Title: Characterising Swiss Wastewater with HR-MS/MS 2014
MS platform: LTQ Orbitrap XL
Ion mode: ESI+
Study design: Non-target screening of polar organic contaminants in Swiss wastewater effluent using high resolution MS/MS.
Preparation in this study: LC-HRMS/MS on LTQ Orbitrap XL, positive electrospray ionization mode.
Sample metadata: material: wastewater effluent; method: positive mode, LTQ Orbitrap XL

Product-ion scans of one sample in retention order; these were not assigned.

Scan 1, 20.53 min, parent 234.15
> 50 %:
216.848
15–50 %:
188.041
≤ 15 %:
120.070, 148.055, 158.071, 160.000, 174.157, 174.962, 175.976, 177.926, 190.115, 192.101, 202.055, 206.073

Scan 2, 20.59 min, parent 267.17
> 50 %:
249.076
15–50 %:
211.035, 221.129, 234.912
≤ 15 %:
98.915, 116.846, 179.156, 185.063, 192.941, 205.077, 206.817, 208.801, 221.875, 250.230

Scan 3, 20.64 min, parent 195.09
> 50 %:
137.953, 176.950
15–50 %:
132.944, 149.008
≤ 15 %:
89.010, 97.042, 106.913, 109.959, 116.988, 120.850, 127.011, 136.993, 150.864, 180.106

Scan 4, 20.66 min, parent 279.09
> 50 %:
148.849, 200.910, 204.855
15–50 %:
232.979, 247.020
≤ 15 %:
159.175, 190.950, 209.197, 210.757, 218.924, 221.104, 223.055, 225.104, 261.118

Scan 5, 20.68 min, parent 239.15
> 50 %:
181.991, 206.944, 220.976
15–50 %:
77.896, 90.879, 170.939, 192.979, 195.077, 196.951, 203.031, 223.134
≤ 15 %:
174.989, 209.128, 222.085

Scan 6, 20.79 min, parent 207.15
> 50 %:
132.958, 150.958
15–50 %:
88.958, 145.061, 161.029, 174.840, 188.961
≤ 15 %:
71.972, 100.927, 108.957, 119.151, 135.047, 137.076, 164.998

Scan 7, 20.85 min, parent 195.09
> 50 %:
137.889, 177.068
15–50 %:
133.038
≤ 15 %:
84.948, 88.953, 96.985, 105.144, 106.970, 117.017, 135.107, 137.022, 148.958, 150.920, 153.069

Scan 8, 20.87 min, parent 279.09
> 50 %:
148.873, 200.907, 204.863
15–50 %:
246.920
≤ 15 %:
203.035, 210.871, 219.001, 221.015, 223.081, 231.865, 233.004, 234.771, 250.293, 260.918

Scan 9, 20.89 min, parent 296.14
> 50 %:
249.928, 277.916
15–50 %:
233.740, 263.845, 278.799
≤ 15 %:
130.898, 166.035, 177.961, 218.978, 226.155, 232.794, 236.043, 260.026, 266.254

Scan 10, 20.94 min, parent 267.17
> 50 %:
220.883, 234.890, 249.045
15–50 %:
154.983, 210.935
≤ 15 %:
165.128, 171.142, 189.119, 195.111, 207.078, 208.947, 224.858, 231.018, 238.858

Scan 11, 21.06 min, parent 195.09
> 50 %:
137.962
15–50 %:
176.908
≤ 15 %:
89.074, 97.095, 109.922, 133.060, 137.008, 148.937, 151.081, 162.036, 164.867, 167.024, 179.837, 180.830

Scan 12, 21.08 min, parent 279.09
> 50 %:
148.887, 200.927
15–50 %:
247.015
≤ 15 %:
101.029, 124.000, 191.147, 203.057, 219.037, 220.901, 223.004, 232.931, 235.177, 243.032, 261.096

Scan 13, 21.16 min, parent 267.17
> 50 %:
249.148
15–50 %:
98.938, 210.989, 221.089, 235.068, 250.998
≤ 15 %:
108.919, 116.979, 154.996, 190.015, 191.098, 208.987, 231.033, 249.895

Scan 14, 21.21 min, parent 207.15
> 50 %:
132.946, 150.904, 174.927
15–50 %:
88.987, 144.939, 165.070, 189.064
≤ 15 %:
71.918, 100.997, 128.998, 131.156, 161.016, 162.884, 178.892

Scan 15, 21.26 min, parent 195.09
> 50 %:
162.827
15–50 %:
137.930
≤ 15 %:
88.982, 124.974, 130.950, 133.039, 137.061, 148.891, 152.865, 158.937, 167.027, 177.026, 178.063, 179.878

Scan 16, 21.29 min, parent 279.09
> 50 %:
148.830, 200.931
15–50 %:
246.969
≤ 15 %:
166.997, 210.863, 218.971, 220.951, 222.978, 233.049, 235.002, 237.149, 243.082, 251.011, 261.046

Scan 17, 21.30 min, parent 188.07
> 50 %:
145.907, 156.036, 169.963
15–50 %:
88.978, 131.973, 143.991, 170.846
≤ 15 %:
88.027, 122.880, 131.083, 144.963, 155.083, 159.947

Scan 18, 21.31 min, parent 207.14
> 50 %:
132.963, 150.931
15–50 %:
89.018, 144.814, 188.927
≤ 15 %:
71.880, 90.925, 116.940, 125.115, 128.956, 165.052, 177.072, 179.018, 189.912

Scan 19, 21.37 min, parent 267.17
> 50 %:
210.935, 235.010, 249.029
15–50 %:
220.940
≤ 15 %:
98.936, 150.974, 154.914, 179.107, 181.979, 189.139, 193.053, 225.103, 231.048, 235.909

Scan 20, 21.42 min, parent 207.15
> 50 %:
150.893
15–50 %:
88.892, 133.056, 144.961, 164.868, 188.971
≤ 15 %:
71.964, 90.858, 100.968, 106.949, 117.027, 148.990, 162.970, 179.045

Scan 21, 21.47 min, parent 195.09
> 50 %:
137.872, 177.037
≤ 15 %:
88.944, 96.928, 108.969, 125.169, 132.930, 135.017, 137.028, 149.075, 152.135, 159.102, 179.035, 180.123

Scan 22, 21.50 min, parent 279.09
> 50 %:
148.878, 200.876, 204.830
15–50 %:
246.918
≤ 15 %:
153.077, 204.149, 210.836, 218.989, 223.074, 232.857, 235.023, 249.013, 250.022, 261.149

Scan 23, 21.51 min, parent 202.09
> 50 %:
145.900, 169.903
15–50 %:
184.917
≤ 15 %:
83.030, 102.047, 124.029, 137.955, 149.000, 156.084, 160.101, 167.010, 173.957, 184.033

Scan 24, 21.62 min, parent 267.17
> 50 %:
210.951, 234.858, 248.983
15–50 %:
154.874, 169.027, 191.026, 208.945, 220.998, 231.122, 239.089
≤ 15 %:
212.898, 224.781, 237.072, 250.911

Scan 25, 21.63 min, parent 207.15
> 50 %:
150.946, 174.831
15–50 %:
71.921, 88.916, 132.872, 144.985, 188.970
≤ 15 %:
90.881, 124.957, 131.923, 147.070, 162.894, 164.867, 178.863

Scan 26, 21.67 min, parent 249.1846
> 50 %:
231.042
15–50 %:
216.949
≤ 15 %:
121.053, 133.023, 147.013, 161.025, 164.884, 173.073, 189.111, 191.090, 193.007, 202.969, 205.066, 213.146

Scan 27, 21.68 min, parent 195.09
> 50 %:
137.959, 176.999
15–50 %:
89.020, 130.970, 133.009, 149.033
≤ 15 %:
80.960, 96.905, 110.960, 134.961, 150.907, 166.937, 178.167, 180.921

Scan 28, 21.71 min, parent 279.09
> 50 %:
148.859, 200.951, 204.764
15–50 %:
246.917
≤ 15 %:
166.829, 173.046, 186.098, 216.874, 221.023, 223.051, 233.033, 237.282, 251.116, 261.130

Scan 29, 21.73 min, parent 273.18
> 50 %:
241.101, 255.154
15–50 %:
90.884, 204.810, 215.028, 226.911, 229.061
≤ 15 %:
151.009, 159.141, 171.037, 200.004, 213.139, 237.109, 242.987

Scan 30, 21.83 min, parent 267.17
> 50 %:
210.929, 249.140
15–50 %:
154.815, 183.124, 207.047, 221.012, 234.896
≤ 15 %:
163.036, 175.097, 191.062, 208.958, 231.076, 239.054, 250.016

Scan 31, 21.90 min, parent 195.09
> 50 %:
138.009
15–50 %:
133.015, 148.871, 177.013
≤ 15 %:
68.957, 88.967, 109.995, 116.907, 120.974, 134.914, 135.947, 145.027, 167.063, 178.095

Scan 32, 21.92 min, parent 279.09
> 50 %:
148.825, 200.971, 204.772
15–50 %:
246.924
≤ 15 %:
80.901, 185.995, 210.829, 217.240, 218.770, 223.081, 233.037, 235.176, 248.987, 261.135

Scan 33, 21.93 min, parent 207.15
> 50 %:
132.990, 150.993
15–50 %:
88.997, 145.110, 189.056
≤ 15 %:
71.917, 90.967, 107.073, 130.893, 136.995, 146.961, 149.034, 160.933, 164.977

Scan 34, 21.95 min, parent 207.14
> 50 %:
133.029, 150.865, 174.791
15–50 %:
88.949, 144.952, 165.033, 188.954
≤ 15 %:
71.924, 90.915, 123.121, 128.954, 136.850, 142.848, 160.876

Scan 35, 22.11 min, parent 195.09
> 50 %:
162.800
15–50 %:
137.910, 177.057
≤ 15 %:
80.990, 88.963, 96.920, 106.923, 108.953, 135.038, 137.051, 139.007, 152.928, 165.034, 177.901

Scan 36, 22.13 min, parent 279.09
> 50 %:
148.906, 200.891, 204.855
15–50 %:
246.968
≤ 15 %:
80.906, 172.951, 210.953, 215.148, 218.998, 220.917, 223.004, 233.030, 261.043

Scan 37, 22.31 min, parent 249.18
> 50 %:
231.046
15–50 %:
216.805
≤ 15 %:
146.907, 151.111, 165.110, 172.910, 175.155, 188.983, 191.005, 192.949, 202.991, 205.113, 207.108, 213.139

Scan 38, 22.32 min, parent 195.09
> 50 %:
137.836, 176.950
15–50 %:
134.992, 148.988
≤ 15 %:
88.893, 96.961, 124.947, 130.904, 132.872, 136.959, 150.948, 159.005, 167.046, 180.863

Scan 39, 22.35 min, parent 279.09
> 50 %:
148.899, 200.900, 204.806
15–50 %:
246.955
≤ 15 %:
154.986, 203.042, 203.790, 215.102, 220.893, 222.921, 233.001, 249.074, 260.965, 262.082

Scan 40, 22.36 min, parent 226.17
> 50 %:
170.091, 183.962, 208.105
15–50 %:
141.889, 147.833, 194.153, 209.170, 210.889
≤ 15 %:
163.126, 168.108, 179.941, 182.089, 183.008, 198.061

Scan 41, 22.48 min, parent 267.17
> 50 %:
235.003, 249.066
15–50 %:
206.806, 210.979, 220.993, 231.109, 250.919
≤ 15 %:
98.874, 155.084, 189.107, 190.964, 208.222, 225.071, 236.898

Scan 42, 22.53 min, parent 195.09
> 50 %:
137.865, 177.044
15–50 %:
150.901
≤ 15 %:
88.951, 109.938, 121.868, 130.828, 132.924, 134.942, 138.850, 149.098, 153.023, 167.123, 177.976

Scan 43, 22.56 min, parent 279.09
> 50 %:
148.826, 200.915, 205.012
15–50 %:
246.898
≤ 15 %:
80.935, 166.877, 210.981, 216.954, 218.959, 221.032, 222.983, 232.953, 235.128, 260.981

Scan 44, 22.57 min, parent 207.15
> 50 %:
132.923, 151.021, 174.847
15–50 %:
88.925, 145.048, 189.056
≤ 15 %:
72.047, 100.974, 119.108, 129.082, 146.959, 160.872, 165.067, 179.137

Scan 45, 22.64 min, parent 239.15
> 50 %:
181.959, 206.991
15–50 %:
179.062, 193.007, 195.158, 221.047
≤ 15 %:
90.943, 132.927, 136.922, 170.944, 197.180, 208.881, 210.938, 224.251

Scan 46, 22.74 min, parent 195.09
> 50 %:
137.962, 176.985
15–50 %:
89.001, 134.970, 148.834
≤ 15 %:
96.955, 106.949, 116.943, 125.015, 132.992, 136.101, 138.978, 159.062, 180.878

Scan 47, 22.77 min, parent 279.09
> 50 %:
148.841, 200.925
15–50 %:
247.080
≤ 15 %:
166.991, 171.122, 190.835, 210.965, 219.129, 220.984, 223.123, 232.957, 260.988

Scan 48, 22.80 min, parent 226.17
> 50 %:
170.094, 183.959, 208.015
15–50 %:
165.995, 182.842, 193.902, 198.125, 209.157, 210.999
≤ 15 %:
142.116, 162.974, 180.044, 189.997, 216.964

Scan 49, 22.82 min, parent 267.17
> 50 %:
210.904, 220.888, 235.082, 249.040
15–50 %:
98.875, 154.954, 204.940, 207.877, 208.799, 224.849, 231.174
≤ 15 %:
82.987, 190.943, 223.009

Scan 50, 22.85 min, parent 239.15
> 50 %:
181.962, 195.094, 206.901, 221.087
15–50 %:
133.069, 178.940, 202.941
≤ 15 %:
90.873, 153.007, 170.956, 183.041, 192.169, 193.192, 224.802

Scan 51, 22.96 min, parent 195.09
> 50 %:
137.908, 176.977
15–50 %:
88.906, 130.941
≤ 15 %:
92.897, 94.880, 123.966, 132.970, 135.090, 137.004, 149.112, 149.984, 151.090, 152.955

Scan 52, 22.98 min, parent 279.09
> 50 %:
148.826, 200.923, 204.842
15–50 %:
246.975
≤ 15 %:
174.853, 207.055, 210.949, 218.797, 220.829, 223.042, 232.982, 251.152, 261.015

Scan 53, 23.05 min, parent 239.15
> 50 %:
182.067, 206.937, 220.963
15–50 %:
90.886, 133.016, 181.131, 195.121
≤ 15 %:
72.017, 156.905, 160.993, 164.939, 179.169, 192.939, 203.031

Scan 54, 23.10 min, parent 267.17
> 50 %:
210.999, 234.871, 248.979
15–50 %:
98.877, 154.884, 221.014
≤ 15 %:
146.876, 151.067, 180.915, 191.188, 206.980, 208.917, 231.068, 249.870

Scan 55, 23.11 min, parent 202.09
> 50 %:
145.857
15–50 %:
185.009
≤ 15 %:
72.000, 95.971, 101.964, 124.000, 141.995, 155.917, 169.112, 171.789, 174.168, 184.074, 187.882

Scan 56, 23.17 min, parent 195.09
> 50 %:
137.996
15–50 %:
176.999
≤ 15 %:
89.035, 116.896, 130.925, 133.041, 134.957, 139.036, 146.823, 151.127, 153.042, 159.032, 167.050, 180.799

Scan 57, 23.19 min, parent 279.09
> 50 %:
148.882, 200.958
15–50 %:
246.972
≤ 15 %:
122.908, 190.791, 203.944, 209.204, 210.847, 220.864, 223.040, 233.095, 236.947, 249.308, 261.106

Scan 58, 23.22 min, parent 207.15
> 50 %:
132.958, 150.930, 174.870, 189.022
15–50 %:
71.986, 88.949, 144.972, 165.066
≤ 15 %:
73.002, 90.915, 129.003, 131.098, 160.978, 179.198

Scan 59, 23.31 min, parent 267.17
> 50 %:
249.060
15–50 %:
154.899, 207.027, 211.070, 220.848, 230.943, 234.886
≤ 15 %:
107.004, 169.074, 188.056, 188.886, 222.762, 225.145, 250.889

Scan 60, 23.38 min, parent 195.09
> 50 %:
137.949
15–50 %:
176.994
≤ 15 %:
125.167, 130.894, 132.962, 135.033, 136.063, 138.929, 149.053, 150.962, 152.071, 152.862, 164.956, 167.168
